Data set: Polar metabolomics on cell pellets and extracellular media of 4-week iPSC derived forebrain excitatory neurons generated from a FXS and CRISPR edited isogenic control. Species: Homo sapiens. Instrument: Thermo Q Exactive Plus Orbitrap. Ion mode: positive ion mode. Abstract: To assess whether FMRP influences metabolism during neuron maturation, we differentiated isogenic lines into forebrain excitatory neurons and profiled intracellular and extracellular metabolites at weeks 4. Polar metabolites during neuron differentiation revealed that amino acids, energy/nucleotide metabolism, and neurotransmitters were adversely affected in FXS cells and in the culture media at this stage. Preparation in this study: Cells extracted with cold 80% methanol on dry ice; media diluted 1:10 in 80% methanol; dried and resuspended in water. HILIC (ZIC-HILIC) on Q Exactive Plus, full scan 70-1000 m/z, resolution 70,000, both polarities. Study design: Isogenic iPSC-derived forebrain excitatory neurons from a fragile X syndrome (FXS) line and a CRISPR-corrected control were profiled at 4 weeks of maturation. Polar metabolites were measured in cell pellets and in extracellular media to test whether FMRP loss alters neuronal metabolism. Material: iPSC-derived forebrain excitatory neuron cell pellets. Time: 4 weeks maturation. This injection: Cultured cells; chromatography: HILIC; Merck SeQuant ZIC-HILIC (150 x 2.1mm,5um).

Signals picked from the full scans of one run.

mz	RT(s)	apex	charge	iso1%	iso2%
288.180	143	2.8e5	-	-	-
122.097	143	2.6e5	-	-	-
260.186	143	2.0e5	-	-	-
332.207	143	1.7e5	-	-	-
218.175	143	1.6e5	-	-	-
86.061	145	1.1e6	-	-	-
544.233	145	9.6e5	-	-	-
144.102	145	8.8e5	-	-	-
183.102	145	7.6e5	-	-	-
121.086	145	7.6e5	-	-	-
161.129	145	7.3e5	-	-	-
239.140	145	7.2e5	-	-	-
159.117	145	6.8e5	-	-	-
556.233	145	6.7e5	-	-	-
186.113	145	6.3e5	-	-	-
488.154	145	6.1e5	-	-	-
231.120	145	5.7e5	-	-	-
368.229	145	5.4e5	-	-	-
225.999	145	5.3e5	-	-	-
198.149	145	4.7e5	-	-	-
280.154	145	4.1e5	-	-	-
125.060	145	4.0e5	-	-	-
221.170	145	3.9e5	-	-	-
131.070	145	3.9e5	-	-	-
327.201	145	3.9e5	-	-	-
172.133	145	3.4e5	-	-	-
201.112	145	3.4e5	-	-	-
219.057	145	3.0e5	-	-	-
362.254	145	2.9e5	-	-	-
254.139	145	2.9e5	-	-	-
77.060	145	2.7e5	-	-	-
199.097	145	2.7e5	-	-	-
137.060	145	2.3e5	-	-	-
151.076	145	2.0e5	-	-	-
154.086	145	1.7e5	-	-	-
574.243	145	1.6e5	-	-	-
369.352	146	1.1e6	1	32	-
200.092	146	1.0e6	-	-	-
256.176	146	7.8e5	-	-	-
223.119	146	5.9e5	-	-	-
131.086	146	5.7e5	-	-	-
142.086	146	4.5e5	-	-	-
158.118	146	4.5e5	-	-	-
229.155	146	4.3e5	-	-	-
198.113	146	4.1e5	-	-	-
149.023	146	4.1e5	-	-	-
166.086	146	4.1e5	-	-	-
194.118	146	3.9e5	-	-	-
231.170	146	3.8e5	-	-	-
194.081	146	3.8e5	-	-	-
218.139	146	3.7e5	-	-	-
206.058	146	3.7e5	-	-	-
224.149	146	3.6e5	-	-	-
301.128	146	3.3e5	-	-	-
147.113	146	3.3e5	-	-	-
129.055	146	2.7e5	-	-	-
180.102	146	2.7e5	-	-	-
340.260	146	2.6e5	-	-	-
172.097	146	2.6e5	-	-	-
190.108	146	2.6e5	-	-	-
168.066	146	2.5e5	-	-	-
202.108	146	2.5e5	-	-	-
212.149	146	2.4e5	-	-	-
204.138	146	2.2e5	-	-	-
145.101	146	2.2e5	-	-	-
207.123	146	2.0e5	-	-	-
191.139	146	2.0e5	-	-	-
193.086	146	2.0e5	-	-	-
203.092	146	1.9e5	-	-	-
149.096	147	1.1e6	-	-	-
422.084	147	5.7e5	-	-	-
323.110	147	5.2e5	-	-	-
136.022	147	3.1e5	-	-	-
227.175	147	3.1e5	-	-	-
156.102	147	2.7e5	-	-	-
140.107	147	2.2e5	-	-	-
187.144	147	2.1e5	-	-	-
196.097	147	1.6e5	-	-	-
126.092	149	2.2e5	-	-	-
843.159	149	1.0e5	-	-	-
267.174	150	4.5e5	-	-	-
174.149	150	2.4e5	-	-	-
194.085	150	1.6e5	-	-	-
139.123	152	4.9e5	-	-	-
155.118	152	2.5e5	-	-	-
400.379	152	1.1e5	-	-	-
179.093	153	7.8e4	-	-	-
207.107	155	2.2e5	-	-	-
158.081	155	1.4e5	-	-	-
798.541	155	9.4e4	-	-	-
755.577	155	8.8e4	-	-	-
135.117	155	6.1e4	-	-	-
323.089	156	2.2e5	-	-	-
114.088	156	8.2e4	-	-	-
142.159	156	8.0e4	-	-	-
680.480	156	6.9e4	-	-	-
212.085	156	6.3e4	-	-	-
267.145	158	1.8e5	-	-	-
111.092	159	8.3e5	-	-	-
536.166	159	6.1e4	-	-	-
170.118	160	3.0e5	-	-	-
210.197	160	2.0e5	-	-	-
222.053	160	1.4e5	-	-	-
430.390	160	7.7e4	-	-	-
159.158	160	7.3e4	-	-	-
226.084	160	7.1e4	-	-	-
848.769	160	7.1e4	-	-	-
347.314	162	7.1e4	-	-	-
108.056	162	5.6e4	-	-	-
181.026	163	4.0e5	-	-	-
372.347	163	9.4e4	-	-	-
172.170	163	8.4e4	-	-	-
198.053	165	1.3e5	-	-	-
183.078	165	8.7e4	-	-	-
312.362	165	7.9e4	-	-	-
213.160	165	7.7e4	-	-	-
332.311	165	6.9e4	-	-	-
684.202	165	6.3e4	-	-	-
204.087	165	5.9e4	-	-	-
611.187	165	5.8e4	-	-	-
664.458	165	5.8e4	-	-	-
208.097	165	4.9e4	-	-	-
436.342	165	4.6e4	-	-	-
346.311	166	1.7e5	-	-	-
153.066	166	5.1e4	-	-	-
132.077	166	4.7e4	-	-	-
138.092	168	8.8e5	1	10	-
339.150	168	3.2e5	-	-	-
330.316	168	6.0e4	-	-	-
168.123	169	3.7e5	-	-	-
876.799	169	7.1e4	-	-	-
560.471	169	6.5e4	-	-	-
850.783	169	5.6e4	-	-	-
214.099	169	4.8e4	-	-	-
874.785	169	4.0e4	-	-	-
143.082	171	2.4e5	-	-	-
195.138	171	4.8e4	-	-	-
110.060	172	1.8e5	-	-	-
112.040	172	5.7e4	-	-	-
215.158	172	5.2e4	-	-	-
234.149	172	5.0e4	-	-	-
120.048	173	8.3e5	-	-	-
162.113	173	6.9e4	-	-	-
115.070	173	6.1e4	-	-	-
258.170	173	5.4e4	-	-	-
140.126	173	5.1e4	-	-	-
83.061	175	7.2e5	-	-	-
360.128	175	1.7e5	-	-	-
402.358	175	8.9e4	-	-	-
76.076	175	8.0e4	-	-	-
224.103	175	7.9e4	-	-	-
198.124	175	6.1e4	-	-	-
820.738	175	5.4e4	-	-	-
236.165	175	5.1e4	-	-	-
102.128	176	5.9e5	-	-	-
304.300	176	3.3e5	1	27	-
115.087	176	2.7e5	-	-	-
123.117	176	5.5e4	-	-	-
193.109	176	5.2e4	-	-	-
340.259	176	5.1e4	-	-	-
232.118	176	4.6e4	-	-	-
298.097	178	4.0e5	-	-	-
298.042	178	1.1e5	-	-	-
85.029	178	7.0e4	-	-	-
225.111	179	2.0e5	-	-	-
221.017	179	1.6e5	-	-	-
126.128	179	4.1e4	-	-	-
126.078	181	1.4e5	-	-	-
318.279	181	1.1e5	-	-	-
138.055	181	8.7e4	-	-	-
116.053	181	7.8e4	-	-	-
223.015	181	7.8e4	-	-	-
118.069	181	7.6e4	-	-	-
265.155	181	6.5e4	-	-	-
123.092	181	5.9e4	-	-	-
135.067	181	4.9e4	-	-	-
107.086	181	4.7e4	-	-	-
99.067	181	4.6e4	-	-	-
96.056	181	4.2e4	-	-	-
83.061	182	8.2e5	-	-	-
289.162	182	8.1e5	1	13	-
305.136	182	5.8e5	-	-	-
157.170	182	5.7e5	1	11	-
245.136	182	2.4e5	-	-	-
96.045	182	1.8e5	-	-	-
284.331	182	1.5e5	-	-	-
214.180	182	6.9e4	-	-	-
204.124	182	5.9e4	-	-	-
150.091	182	5.5e4	-	-	-
119.061	182	5.3e4	-	-	-
343.307	182	5.3e4	-	-	-
224.149	182	4.3e4	-	-	-
103.132	182	4.1e4	-	-	-
90.092	184	7.2e5	-	-	-
296.044	184	2.3e5	-	-	-
199.108	184	1.7e5	-	-	-
134.064	184	7.7e4	-	-	-
198.128	184	6.8e4	-	-	-
150.103	184	5.9e4	-	-	-
258.243	184	4.8e4	-	-	-
355.063	185	1.6e5	-	-	-
208.154	185	1.4e5	-	-	-
181.109	185	1.1e5	-	-	-
128.144	185	5.8e4	-	-	-
326.280	185	4.4e4	-	-	-
79.019	187	5.0e5	-	-	-
144.066	187	1.9e5	-	-	-
79.029	187	1.8e5	-	-	-
79.000	187	1.3e5	-	-	-
79.016	187	1.2e5	-	-	-
79.013	187	1.2e5	-	-	-
176.038	187	7.7e4	-	-	-
245.101	187	6.1e4	-	-	-
822.753	187	5.4e4	-	-	-
198.149	187	5.0e4	-	-	-
348.326	188	5.5e5	1	23	-
137.082	188	1.6e5	-	-	-
178.109	188	9.0e4	-	-	-
146.154	188	5.6e4	-	-	-
284.295	188	5.0e4	-	-	-
836.768	188	4.8e4	-	-	-
80.021	189	7.5e5	-	-	-
105.045	189	1.5e5	-	-	-
99.092	189	1.3e5	-	-	-
170.092	189	1.1e5	-	-	-
228.146	189	6.9e4	-	-	-
174.149	189	6.1e4	-	-	-
157.035	189	5.3e4	-	-	-
115.051	189	5.1e4	-	-	-
444.066	191	1.3e5	-	-	-
97.040	191	1.2e5	-	-	-
235.119	191	1.1e5	-	-	-
284.961	191	6.5e4	-	-	-
158.165	191	6.2e4	-	-	-
140.038	191	5.1e4	-	-	-
168.069	192	1.3e5	-	-	-
78.999	192	1.3e5	-	-	-
234.185	192	7.7e4	-	-	-
165.102	192	6.0e4	-	-	-
309.227	192	5.4e4	-	-	-
159.100	192	5.3e4	-	-	-
142.098	192	4.9e4	-	-	-
167.093	194	1.1e6	1	7	-
79.024	194	5.4e5	-	-	-
79.027	194	2.5e5	-	-	-
368.425	194	1.8e5	1	37	-
79.015	194	1.5e5	-	-	-
79.030	194	9.9e4	-	-	-
196.119	194	8.7e4	-	-	-
453.343	194	7.0e4	-	-	-
340.394	194	5.1e4	-	-	-
244.191	194	4.9e4	-	-	-
79.029	195	1.6e5	-	-	-
79.044	195	1.5e5	-	-	-
356.156	195	9.2e4	-	-	-
153.066	195	8.9e4	-	-	-
100.040	195	7.9e4	-	-	-
423.087	195	6.8e4	-	-	-
124.053	195	6.0e4	-	-	-
680.479	195	5.6e4	-	-	-
182.118	195	5.0e4	-	-	-
222.149	197	2.4e5	-	-	-
186.222	197	6.8e4	-	-	-
338.342	197	4.7e4	-	-	-
167.093	198	1.0e6	-	-	-
246.157	198	1.3e5	-	-	-
187.097	198	1.2e5	-	-	-
71.074	198	1.1e5	-	-	-
220.108	198	9.6e4	-	-	-
247.168	198	7.7e4	-	-	-
246.187	198	6.0e4	-	-	-
191.180	198	5.4e4	-	-	-
531.408	198	4.6e4	-	-	-
85.029	200	1.5e5	-	-	-
246.180	200	1.2e5	-	-	-
544.232	200	9.9e4	-	-	-
131.090	200	6.6e4	-	-	-
168.102	200	6.1e4	-	-	-
127.050	200	6.0e4	-	-	-
822.753	200	4.4e4	-	-	-
263.096	201	1.3e5	-	-	-
197.103	201	7.3e4	-	-	-
214.099	201	7.0e4	-	-	-
156.150	201	6.0e4	-	-	-
339.264	201	5.6e4	-	-	-
218.103	201	4.9e4	-	-	-
211.181	201	4.8e4	-	-	-
129.055	201	4.3e4	-	-	-
173.092	201	4.0e4	-	-	-
96.056	201	3.4e4	-	-	-
90.092	202	6.5e5	-	-	-
112.076	202	2.0e5	-	-	-
439.328	202	1.8e5	-	-	-
212.128	202	6.2e4	-	-	-
250.093	202	5.2e4	-	-	-
136.112	202	4.3e4	-	-	-
149.096	202	3.6e4	-	-	-
148.097	204	5.2e5	-	-	-
107.061	204	1.4e5	-	-	-
128.144	205	6.2e4	-	-	-
239.128	205	5.5e4	-	-	-
101.035	205	5.0e4	-	-	-
284.961	207	5.7e4	-	-	-
123.117	207	3.9e4	-	-	-
73.077	208	6.1e5	-	-	-
129.066	208	1.5e5	-	-	-
188.092	208	1.5e5	-	-	-
209.102	208	7.1e4	-	-	-
191.093	208	5.2e4	-	-	-
398.232	210	7.8e4	-	-	-
191.029	210	6.5e4	-	-	-
103.087	210	5.6e4	-	-	-
159.157	210	4.9e4	-	-	-
127.056	210	4.9e4	-	-	-
110.097	210	4.6e4	-	-	-
440.331	210	4.5e4	-	-	-
376.305	210	4.3e4	-	-	-
100.113	211	8.3e5	-	-	-
244.154	211	4.5e5	-	-	-
144.928	211	2.7e5	-	-	-
246.183	211	1.5e5	-	-	-
246.159	211	1.3e5	-	-	-
436.342	211	6.9e4	-	-	-
181.097	211	5.7e4	-	-	-
253.128	211	5.4e4	-	-	-
850.783	211	5.4e4	-	-	-
212.165	211	5.2e4	-	-	-
246.134	211	4.7e4	-	-	-
378.138	211	4.5e4	-	-	-
213.094	211	4.0e4	-	-	-
128.954	213	7.3e5	-	-	-
134.060	213	3.4e5	-	-	-
227.122	213	1.8e5	-	-	-
212.033	213	7.3e4	-	-	-
168.946	213	5.9e4	-	-	-
150.066	213	5.8e4	-	-	-
269.211	213	5.5e4	-	-	-
160.901	213	5.0e4	-	-	-
135.081	213	4.2e4	-	-	-
121.040	214	6.8e5	-	-	-
139.050	214	5.2e5	-	-	-
233.151	214	1.4e5	-	-	-
273.070	214	1.1e5	-	-	-
114.128	214	1.1e5	-	-	-
170.073	214	9.8e4	-	-	-
156.991	214	5.7e4	-	-	-
290.269	214	4.8e4	-	-	-
252.109	215	1.6e5	-	-	-
172.085	215	1.2e5	-	-	-
245.158	215	6.6e4	-	-	-
93.045	215	5.6e4	-	-	-
198.149	215	5.5e4	-	-	-
296.052	215	4.3e4	-	-	-
105.070	215	3.8e4	-	-	-
134.060	217	4.5e5	-	-	-
85.029	217	3.2e5	-	-	-
134.081	217	2.6e5	-	-	-
320.295	217	1.7e5	-	-	-
84.056	217	7.2e4	-	-	-
234.918	217	6.9e4	-	-	-
101.035	217	5.1e4	-	-	-
294.254	218	1.3e5	-	-	-
132.056	218	9.2e4	-	-	-
171.078	218	6.9e4	-	-	-
259.190	218	5.9e4	-	-	-
166.123	218	5.3e4	-	-	-
127.062	218	4.9e4	-	-	-
121.101	218	3.9e4	-	-	-
150.058	218	3.6e4	-	-	-
95.025	218	3.5e4	-	-	-
550.628	220	8.4e4	-	-	-
196.078	220	8.0e4	-	-	-
232.118	220	8.0e4	-	-	-
211.144	220	4.5e4	-	-	-
133.105	220	4.0e4	-	-	-
136.112	221	5.6e4	-	-	-
126.128	221	5.1e4	-	-	-
165.102	221	4.7e4	-	-	-
178.036	221	4.4e4	-	-	-
173.129	221	4.4e4	-	-	-
192.138	221	4.4e4	-	-	-
139.075	221	4.2e4	-	-	-
164.070	221	3.8e4	-	-	-
105.074	221	3.7e4	-	-	-
129.055	221	3.6e4	-	-	-
182.093	223	6.9e4	-	-	-
284.961	223	5.8e4	-	-	-
235.162	223	4.9e4	-	-	-
117.091	223	4.5e4	-	-	-
532.439	223	3.8e4	-	-	-
232.164	224	2.4e5	-	-	-
124.076	224	1.5e5	-	-	-
141.077	224	4.5e4	-	-	-
83.061	226	8.1e5	-	-	-
81.018	226	4.7e5	-	-	-
208.133	226	1.4e5	-	-	-
224.128	226	7.1e4	-	-	-
122.060	226	6.3e4	-	-	-
848.767	226	4.9e4	-	-	-
166.065	226	4.4e4	-	-	-
